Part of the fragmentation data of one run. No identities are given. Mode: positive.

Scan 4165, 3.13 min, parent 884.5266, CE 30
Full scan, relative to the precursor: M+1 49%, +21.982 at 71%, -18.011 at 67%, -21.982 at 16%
• 184.073; 999
• 185.076; 40
• 104.107; 34
• 184.052; 32
• 884.537; 21

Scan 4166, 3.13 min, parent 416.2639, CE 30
• 283.263; 999
• 88.112; 782
• 119.086; 508
• 120.089; 434
• 201.181; 318
• 333.061; 294
• 93.857; 260

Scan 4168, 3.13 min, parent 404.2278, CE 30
• 88.112; 999
• 73.657; 365
• 271.655; 335
• 298.257; 324
• 112.425; 321
• 82.790; 317
• 254.620; 302
• 72.325; 286

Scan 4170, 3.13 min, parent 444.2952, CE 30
• 88.112; 999
• 138.998; 738
• 295.290; 647
• 314.089; 612
• 125.096; 605

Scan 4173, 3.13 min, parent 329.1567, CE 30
• 329.157; 999
• 152.019; 938
• 318.136; 839
• 107.995; 774

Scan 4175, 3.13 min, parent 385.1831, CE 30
• 97.064; 999
• 109.065; 951
• 123.042; 750
• 187.116; 666
• 53.025; 548

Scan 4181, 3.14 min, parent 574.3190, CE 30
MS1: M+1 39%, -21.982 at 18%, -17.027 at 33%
• 119.085; 999
• 97.655; 113
• 387.826; 93
• 106.774; 90
• 170.361; 89

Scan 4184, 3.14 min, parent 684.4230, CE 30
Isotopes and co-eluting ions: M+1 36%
• 184.073; 999
• 684.427; 44
• 86.096; 34
• 185.076; 22

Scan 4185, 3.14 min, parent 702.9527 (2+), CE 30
• 184.073; 999
• 702.953; 944
• 312.714; 341
• 216.123; 336
• 202.107; 283
• 298.201; 220
• 636.930; 194
• 1107.716; 177
• 166.159; 166
• 541.346; 144
• 637.436; 143
• 341.244; 135
• 824.521; 126
• 574.370; 125

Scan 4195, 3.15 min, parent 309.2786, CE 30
• 123.080; 999
• 139.111; 702
• 135.117; 687
• 123.116; 663
• 101.011; 646
• 95.085; 610
• 289.061; 552

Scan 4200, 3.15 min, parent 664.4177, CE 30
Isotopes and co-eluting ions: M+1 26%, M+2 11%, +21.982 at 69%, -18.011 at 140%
• 184.073; 999
• 184.052; 45
• 496.267; 44
• 170.054; 36
• 158.923; 35
• 84.965; 35
• 111.080; 34
• 345.721; 32
• 155.852; 31
• 301.866; 30
• 427.456; 30
• 454.742; 29

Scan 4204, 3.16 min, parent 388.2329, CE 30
• 88.112; 999
• 184.073; 961
• 65.945; 329
• 143.998; 327
• 160.059; 313
• 113.059; 308

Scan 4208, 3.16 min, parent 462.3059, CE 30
• 102.127; 999
• 88.112; 921
• 123.080; 776
• 369.659; 652
• 147.950; 610
• 55.029; 540

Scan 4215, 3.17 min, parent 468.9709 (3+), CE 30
• 202.107; 999
• 468.970; 936
• 216.122; 864
• 312.715; 734
• 284.682; 547
• 541.349; 456
• 397.598; 440
• 485.284; 362
• 554.352; 349
• 284.184; 344
• 391.747; 314
• 397.934; 296
• 313.214; 282
• 285.181; 210

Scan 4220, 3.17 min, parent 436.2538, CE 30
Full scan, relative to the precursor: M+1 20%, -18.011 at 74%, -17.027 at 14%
• 123.287; 999
• 97.571; 844

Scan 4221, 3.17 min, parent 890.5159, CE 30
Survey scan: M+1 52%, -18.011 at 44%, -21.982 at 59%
• 184.073; 999
• 844.471; 41
• 890.520; 30
• 185.077; 30
• 707.448; 25
• 125.000; 22

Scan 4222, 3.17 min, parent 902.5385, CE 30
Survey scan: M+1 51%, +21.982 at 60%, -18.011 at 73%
• 184.073; 999
• 185.077; 40
• 125.000; 28

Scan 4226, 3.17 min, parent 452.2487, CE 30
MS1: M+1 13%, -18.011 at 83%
• 133.086; 999
• 89.060; 996
• 239.148; 587
• 354.417; 471

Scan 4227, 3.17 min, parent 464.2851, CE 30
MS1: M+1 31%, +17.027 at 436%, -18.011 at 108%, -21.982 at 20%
• 88.112; 999
• 97.064; 712
• 274.733; 614
• 99.044; 597
• 238.839; 533

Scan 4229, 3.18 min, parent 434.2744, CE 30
• 97.065; 999
• 88.112; 679
• 351.999; 555
• 162.845; 514
• 248.005; 512
• 226.811; 500
• 94.009; 475
• 400.977; 468

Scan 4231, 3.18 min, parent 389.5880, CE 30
• 88.112; 999
• 123.117; 694
• 143.094; 692
• 59.060; 610
• 184.134; 502
• 184.077; 476
• 317.878; 462
• 202.108; 457
• 232.763; 435
• 277.897; 426
• 245.033; 420
• 192.189; 378

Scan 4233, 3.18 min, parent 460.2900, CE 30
• 119.085; 999
• 88.112; 487
• 301.949; 355
• 127.076; 344

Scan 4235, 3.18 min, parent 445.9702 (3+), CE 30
• 1166.892; 999
• 373.154; 986
• 245.736; 918
• 886.622; 917
• 539.839; 845
• 147.223; 791

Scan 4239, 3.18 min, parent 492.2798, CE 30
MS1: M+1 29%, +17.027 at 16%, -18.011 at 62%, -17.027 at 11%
• 363.174; 999
• 146.982; 686
• 419.232; 590
• 97.065; 570
• 113.060; 494
• 101.849; 476
• 88.112; 473
• 317.104; 410

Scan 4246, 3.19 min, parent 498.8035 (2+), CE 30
• 216.123; 999
• 391.744; 526
• 498.804; 482
• 123.117; 368
• 699.403; 288
• 284.684; 269
• 392.244; 234
• 202.107; 183
• 485.282; 157
• 291.194; 133
• 285.184; 128
• 217.127; 108
• 700.406; 106
• 298.201; 102

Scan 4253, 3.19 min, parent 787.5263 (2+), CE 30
• 184.073; 999
• 787.526; 899
• 751.528; 340
• 750.529; 229
• 184.169; 212
• 166.160; 139
• 1151.734; 138
• 341.244; 132
• 202.107; 109
• 517.861; 95
• 375.767; 93
• 617.904; 92
• 517.358; 90
• 636.930; 84

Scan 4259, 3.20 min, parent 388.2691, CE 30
• 184.073; 999
• 88.112; 942
• 351.979; 298
• 224.979; 253

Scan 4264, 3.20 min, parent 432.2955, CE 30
• 88.112; 999
• 87.160; 533
• 99.044; 517

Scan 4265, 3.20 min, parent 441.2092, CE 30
• 244.785; 999
• 55.000; 891
• 66.036; 830
• 316.709; 806

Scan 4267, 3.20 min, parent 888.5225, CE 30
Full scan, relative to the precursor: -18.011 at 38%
• 184.073; 999
• 705.437; 29
• 185.077; 24
• 888.514; 23

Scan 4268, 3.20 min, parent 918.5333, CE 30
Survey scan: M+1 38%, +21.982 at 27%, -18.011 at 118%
• 184.073; 999
• 184.052; 34
• 125.000; 30
• 104.106; 26
• 185.078; 23

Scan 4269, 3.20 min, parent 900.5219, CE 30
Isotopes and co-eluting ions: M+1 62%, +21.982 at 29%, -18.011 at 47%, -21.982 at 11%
• 184.073; 999
• 104.107; 24
• 185.076; 21

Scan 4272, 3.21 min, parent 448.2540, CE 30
• 88.112; 999
• 79.792; 279
• 115.075; 270
• 74.110; 264
• 330.813; 247

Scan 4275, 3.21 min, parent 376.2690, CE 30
• 115.075; 999
• 99.044; 909
• 113.060; 782
• 176.902; 715
• 158.150; 704
• 129.152; 682
• 128.934; 664
• 76.109; 655
• 283.945; 623
• 111.081; 614
• 88.111; 561

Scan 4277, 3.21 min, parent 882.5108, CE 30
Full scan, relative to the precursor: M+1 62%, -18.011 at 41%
• 184.073; 999
• 102.091; 62
• 185.076; 36
• 519.569; 30
• 202.106; 29
• 312.676; 28
• 419.940; 26

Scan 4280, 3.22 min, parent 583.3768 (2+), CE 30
• 583.377; 999
• 476.316; 446
• 216.123; 295
• 123.117; 217
• 202.107; 186
• 284.683; 186
• 285.185; 181
• 376.270; 153
• 334.729; 148
• 375.768; 142
• 868.549; 138
• 476.820; 137
• 533.336; 135
• 325.722; 131

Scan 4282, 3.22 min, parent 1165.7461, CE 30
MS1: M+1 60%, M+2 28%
• 1165.750; 999
• 298.201; 226
• 184.169; 208
• 285.182; 171
• 216.123; 151
• 166.159; 126
• 782.481; 113
• 581.381; 108
• 1065.654; 105
• 499.302; 98
• 467.347; 95
• 951.633; 95
• 184.074; 93
• 202.108; 92

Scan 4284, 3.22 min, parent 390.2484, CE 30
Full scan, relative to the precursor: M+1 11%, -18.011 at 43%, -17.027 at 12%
• 123.116; 999
• 112.513; 890
• 74.218; 842
• 93.838; 825
• 90.718; 798
• 87.068; 768
• 97.065; 722

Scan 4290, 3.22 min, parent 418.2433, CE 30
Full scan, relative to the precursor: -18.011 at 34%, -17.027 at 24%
• 88.112; 999
• 59.060; 878
• 97.065; 813
• 99.044; 739
• 156.857; 683

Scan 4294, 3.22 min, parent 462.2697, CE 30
• 88.112; 999
• 50.027; 879
• 99.044; 870
• 322.919; 857

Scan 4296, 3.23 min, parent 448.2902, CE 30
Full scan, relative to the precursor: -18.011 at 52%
• 88.112; 999
• 344.362; 423
• 113.059; 372
• 165.162; 348
• 102.081; 342
• 113.908; 322

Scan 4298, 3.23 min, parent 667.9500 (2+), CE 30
• 667.949; 999
• 184.074; 320
• 517.355; 245
• 517.859; 215
• 184.170; 184
• 476.321; 131
• 302.197; 99
• 617.913; 94
• 868.569; 93
• 426.276; 92
• 889.764; 84
• 869.564; 78

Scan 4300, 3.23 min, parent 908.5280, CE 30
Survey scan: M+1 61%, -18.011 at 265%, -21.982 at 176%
• 184.073; 999
• 725.457; 62
• 185.076; 27
• 104.107; 23
• 442.835; 21
• 235.954; 21

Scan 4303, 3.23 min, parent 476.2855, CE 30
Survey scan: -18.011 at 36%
• 97.065; 999
• 57.208; 905
• 358.299; 840
• 103.343; 744
• 102.666; 698
• 134.783; 691
• 208.757; 689
• 253.331; 649
• 102.463; 640

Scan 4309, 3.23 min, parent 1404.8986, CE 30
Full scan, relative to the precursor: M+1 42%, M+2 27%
• 184.073; 999
• 706.506; 469
• 265.108; 438
• 437.406; 411
• 341.121; 378

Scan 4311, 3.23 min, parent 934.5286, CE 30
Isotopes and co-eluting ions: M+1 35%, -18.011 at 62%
• 184.073; 999
• 104.107; 36
• 893.362; 28
• 925.230; 27
• 185.078; 26
• 132.855; 25
• 185.127; 24
• 274.219; 24
• 235.264; 22
• 145.839; 21

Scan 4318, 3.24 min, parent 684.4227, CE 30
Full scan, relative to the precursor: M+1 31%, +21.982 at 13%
• 184.073; 999
• 684.429; 47
• 86.096; 22

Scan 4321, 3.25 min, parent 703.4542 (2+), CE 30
• 184.073; 999
• 703.454; 221
• 312.713; 134
• 216.124; 113
• 185.078; 111
• 166.159; 79
• 368.922; 73
• 354.239; 67
• 198.299; 66
• 371.190; 65
• 194.630; 63
• 552.745; 60
• 178.017; 59

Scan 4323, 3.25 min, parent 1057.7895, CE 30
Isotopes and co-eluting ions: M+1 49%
• 529.399; 999
• 184.073; 884
• 511.389; 158
• 530.403; 78
• 529.294; 33
• 528.394; 24
• 258.109; 23
• 346.333; 22

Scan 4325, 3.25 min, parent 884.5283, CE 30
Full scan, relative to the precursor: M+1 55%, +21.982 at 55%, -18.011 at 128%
• 184.073; 999
• 884.534; 39
• 185.077; 30
• 104.106; 29
• 124.999; 20

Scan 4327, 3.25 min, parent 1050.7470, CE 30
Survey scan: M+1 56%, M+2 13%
• 184.073; 999
• 522.356; 460
• 529.399; 447
• 511.386; 97
• 504.345; 63
• 530.401; 42
• 523.359; 33

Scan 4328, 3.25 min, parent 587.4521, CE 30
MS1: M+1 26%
• 104.107; 999
• 529.397; 955
• 184.072; 908
• 159.763; 156
• 68.455; 148
• 90.167; 145

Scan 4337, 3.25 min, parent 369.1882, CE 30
• 184.073; 999
• 173.045; 882
• 216.755; 871
• 99.044; 847

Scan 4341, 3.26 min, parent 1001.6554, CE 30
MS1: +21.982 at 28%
• 184.073; 999
• 522.355; 855
• 504.353; 181
• 184.092; 137
• 366.835; 122
• 927.104; 120
• 843.954; 115
• 210.845; 111

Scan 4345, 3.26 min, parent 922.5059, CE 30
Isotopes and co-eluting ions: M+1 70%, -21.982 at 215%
• 184.073; 999
• 185.077; 62
• 163.090; 29
• 620.959; 27
• 859.920; 25

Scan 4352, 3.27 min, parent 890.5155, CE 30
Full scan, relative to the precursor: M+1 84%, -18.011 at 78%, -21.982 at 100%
• 184.073; 999
• 185.077; 29
• 707.446; 27
• 104.107; 27
• 125.000; 24
• 890.519; 20

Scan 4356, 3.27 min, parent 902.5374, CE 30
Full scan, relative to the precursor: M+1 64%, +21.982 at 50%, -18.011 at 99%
• 184.073; 999
• 185.077; 34
• 104.107; 25
• 125.000; 21
• 225.112; 20

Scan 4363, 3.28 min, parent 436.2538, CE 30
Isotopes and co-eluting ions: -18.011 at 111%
• 99.044; 999
• 100.949; 830
• 89.014; 819
• 117.130; 792

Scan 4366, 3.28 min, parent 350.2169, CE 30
• 151.097; 999
• 57.070; 475
• 184.073; 421
• 123.115; 408
• 89.059; 380
• 238.733; 366

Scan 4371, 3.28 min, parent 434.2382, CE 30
• 88.112; 999
• 291.747; 756
• 298.974; 686
• 264.949; 678

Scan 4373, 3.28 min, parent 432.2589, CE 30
• 88.112; 999
• 119.086; 975
• 94.130; 765
• 237.526; 643
• 278.553; 640
• 110.385; 639
• 134.184; 624
• 104.740; 600

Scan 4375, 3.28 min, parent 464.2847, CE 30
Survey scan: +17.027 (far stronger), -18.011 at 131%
• 88.112; 999
• 404.734; 986
• 169.859; 980
• 402.926; 969
• 193.050; 905

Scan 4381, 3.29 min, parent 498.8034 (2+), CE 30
• 391.743; 999
• 216.123; 848
• 284.683; 654
• 498.803; 457
• 123.117; 419
• 392.245; 387
• 202.107; 341
• 285.184; 295
• 485.285; 207
• 699.407; 199
• 291.193; 193
• 184.134; 180
• 284.186; 164
• 298.201; 119

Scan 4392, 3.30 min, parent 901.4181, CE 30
• 184.073; 999
• 901.415; 379
• 184.052; 37
• 185.076; 35
• 225.112; 31
• 104.107; 30

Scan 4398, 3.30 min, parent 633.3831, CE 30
• 184.073; 999
• 492.305; 157
• 104.107; 125
• 185.077; 89
• 551.380; 71
• 470.272; 44
• 526.739; 37
• 612.618; 37
• 350.097; 35
• 276.088; 34
• 264.247; 34

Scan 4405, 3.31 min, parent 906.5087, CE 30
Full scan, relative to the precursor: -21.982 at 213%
• 184.073; 999
• 723.446; 70
• 185.077; 48
• 104.107; 22
• 514.809; 21
• 287.235; 20

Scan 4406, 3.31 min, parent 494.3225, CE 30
• 339.288; 999
• 212.801; 879
• 54.947; 844
• 60.064; 647

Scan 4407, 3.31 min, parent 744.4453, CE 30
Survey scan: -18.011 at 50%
• 184.073; 999
• 744.446; 58
• 86.096; 51
• 184.052; 40
• 104.108; 33
• 561.359; 33
• 244.059; 27

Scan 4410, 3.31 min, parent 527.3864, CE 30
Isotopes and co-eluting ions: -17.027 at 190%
• 184.073; 999
• 104.107; 691
• 510.384; 95
• 86.096; 47
• 345.327; 35
• 258.110; 24
• 527.386; 24

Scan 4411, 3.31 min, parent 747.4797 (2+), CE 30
• 184.073; 999
• 747.480; 494
• 216.123; 205
• 202.108; 76
• 639.931; 70
• 1195.767; 70
• 298.202; 67
• 356.743; 67
• 498.325; 65
• 835.590; 62
• 1310.779; 58
• 180.681; 55
• 252.806; 53
• 453.646; 52

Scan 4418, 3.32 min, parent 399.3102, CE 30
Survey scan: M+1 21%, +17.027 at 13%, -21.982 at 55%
• 399.308; 999
• 339.290; 334
• 265.254; 223
• 95.085; 211
• 81.070; 177
• 117.055; 156
• 97.101; 138
• 135.116; 124
• 123.117; 122
• 220.899; 108
• 184.073; 108
• 95.882; 103
• 238.179; 100
• 199.190; 96

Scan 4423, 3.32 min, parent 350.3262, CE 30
• 151.096; 999
• 71.085; 597
• 89.060; 524
• 184.073; 519
• 85.101; 485
• 57.070; 403
• 174.202; 303
• 166.182; 285
• 76.946; 271

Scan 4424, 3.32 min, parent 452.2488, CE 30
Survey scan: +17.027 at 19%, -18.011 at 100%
• 133.085; 999
• 85.028; 729
• 59.963; 635
• 167.112; 616
• 322.721; 615

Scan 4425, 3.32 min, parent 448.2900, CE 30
• 88.112; 999
• 99.044; 419
• 113.059; 271
• 325.079; 262

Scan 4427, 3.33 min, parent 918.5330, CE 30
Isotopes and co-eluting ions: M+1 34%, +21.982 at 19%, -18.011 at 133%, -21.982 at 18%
• 184.073; 999
• 735.472; 36
• 104.107; 35
• 185.077; 23
• 125.001; 21

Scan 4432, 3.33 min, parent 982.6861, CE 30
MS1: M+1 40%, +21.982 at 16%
• 184.074; 999
• 104.107; 562
• 529.399; 558
• 539.838; 210
• 480.147; 197
• 195.989; 184
• 684.895; 173

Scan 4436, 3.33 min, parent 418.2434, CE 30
• 88.112; 999
• 54.113; 653
• 109.769; 635
• 175.594; 555

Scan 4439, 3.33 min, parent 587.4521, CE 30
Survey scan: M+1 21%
• 102.091; 999
• 406.748; 406
• 285.183; 357
• 530.405; 316
• 209.088; 247

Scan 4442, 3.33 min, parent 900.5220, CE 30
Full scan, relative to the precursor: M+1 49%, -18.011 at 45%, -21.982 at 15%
• 184.073; 999
• 104.107; 24
• 125.000; 22
• 185.077; 21

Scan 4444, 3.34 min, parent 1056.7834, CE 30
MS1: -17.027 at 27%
• 529.401; 999
• 184.073; 959
• 528.393; 245
• 511.392; 143

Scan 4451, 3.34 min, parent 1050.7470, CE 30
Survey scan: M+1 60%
• 184.073; 999
• 529.399; 581
• 522.356; 556
• 625.856; 91

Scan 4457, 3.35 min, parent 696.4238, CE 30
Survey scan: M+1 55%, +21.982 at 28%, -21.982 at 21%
• 184.073; 999
• 513.343; 46
• 162.185; 27
• 96.993; 27
• 629.198; 24
• 299.254; 24
• 267.017; 23

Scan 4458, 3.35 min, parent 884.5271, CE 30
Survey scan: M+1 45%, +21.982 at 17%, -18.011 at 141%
• 184.073; 999
• 884.533; 31
• 104.107; 29
• 185.076; 28
• 125.000; 25

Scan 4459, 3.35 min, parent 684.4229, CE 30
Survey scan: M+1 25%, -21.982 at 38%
• 184.073; 999
• 501.313; 29
• 185.078; 28
• 506.328; 27
• 617.079; 25
• 240.794; 25
• 568.288; 23

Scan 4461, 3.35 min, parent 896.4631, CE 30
• 184.073; 999
• 713.440; 205
• 225.113; 110
• 185.077; 85
• 104.106; 36

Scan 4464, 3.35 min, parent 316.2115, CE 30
• 298.309; 999
• 316.214; 925
• 111.044; 830
• 60.044; 588
• 123.116; 535
• 102.092; 534
• 58.021; 494
• 98.983; 447
• 93.068; 439
• 165.027; 427

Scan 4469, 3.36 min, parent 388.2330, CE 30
• 88.112; 999
• 184.073; 575
• 87.997; 239
• 255.009; 222

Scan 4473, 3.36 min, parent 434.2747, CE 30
• 265.251; 999
• 88.112; 818
• 339.286; 653
• 247.242; 652
• 74.096; 621
• 97.064; 576
• 59.924; 572
• 150.844; 485

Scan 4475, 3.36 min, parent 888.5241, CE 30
• 184.073; 999
• 185.078; 28

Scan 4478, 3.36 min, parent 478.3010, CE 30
• 99.043; 999
• 88.112; 850
• 58.220; 561
• 112.482; 557
• 238.396; 502
• 99.578; 496
• 54.320; 492

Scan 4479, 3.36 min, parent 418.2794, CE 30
• 99.044; 999
• 88.112; 874
• 115.075; 527
• 381.169; 518
• 264.295; 515
• 228.259; 471

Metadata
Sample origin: Caenorhabditis elegans
MS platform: Thermo Orbitrap ID-X Tribrid
Time: day 1 adult
Method: positive mode lipidomics, C18
Medium: NGM plates with OP50, 51 mM NaCl
Genotype: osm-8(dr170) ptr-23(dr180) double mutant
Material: whole worms (day 1 adults)
This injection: sample source: C.Elegans tissue
Dataset: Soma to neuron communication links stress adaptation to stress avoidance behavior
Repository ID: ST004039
